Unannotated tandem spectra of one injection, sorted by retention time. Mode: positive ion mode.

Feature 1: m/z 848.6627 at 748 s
848.6614   100.0 | 845.5204   0.9 | 845.0775   0.8

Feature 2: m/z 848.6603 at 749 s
848.6614   100.0 | 845.0653   1.0 | 844.5520   1.0

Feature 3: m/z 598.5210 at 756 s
598.5208   100.0 | 596.6321   4.0 | 596.5082   17.0 | 492.5573   6.2 | 347.2443   5.8 | 346.2388   14.5 | 344.2253   2.8 | 161.0616   2.6 | 137.0625   2.8

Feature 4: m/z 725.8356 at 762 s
725.8301   100.0 | 723.4924   11.5 | 686.4387   6.2 | 685.4354   6.6 | 597.4916   7.9 | 575.5076   6.1 | 467.2483   5.2 | 447.3144   7.0 | 148.9969   30.8

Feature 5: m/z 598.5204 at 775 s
598.5214   100.0 | 596.6384   1.9 | 596.5045   8.8 | 596.4003   1.3 | 595.5184   1.4 | 492.5530   2.3 | 378.3506   2.3 | 374.2678   4.9 | 347.2440   3.8 | 346.2393   11.3 | 193.0896   1.3 | 161.0593   1.9 | 154.1610   1.7 | 151.0787   1.6 | 137.0585   3.7 | 133.0662   1.9

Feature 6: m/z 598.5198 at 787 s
598.5199   100.0 | 596.5046   5.2 | 448.4543   1.1 | 375.2696   0.9 | 374.2697   2.8 | 347.2387   3.2 | 346.2389   13.9 | 272.2058   0.5 | 210.1826   0.6 | 196.1713   1.0 | 193.0849   0.6 | 192.1067   0.7 | 177.0512   0.7 | 161.0583   2.5 | 154.1597   0.8 | 151.0765   0.9 | 137.0613   2.5 | 133.0644   0.7

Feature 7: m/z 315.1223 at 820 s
266.9143   4.3 | 248.8921   6.0 | 210.9213   8.0 | 209.8878   4.4 | 192.9087   4.5 | 150.0633   14.8 | 149.0601   100.0 | 105.0347   33.1

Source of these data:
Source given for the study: food metagenome
Acquired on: maXis
Preparation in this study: Standard ethanol extraction; C18 reversed-phase UHPLC; Bruker maXis Impact Q-TOF, positive polarity LC-MS/MS.
Material: raw ginger
Method: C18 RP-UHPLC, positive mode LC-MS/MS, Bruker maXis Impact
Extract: ethanol
Study: GFOP - Food - Plate2 fruit vegetable
MassIVE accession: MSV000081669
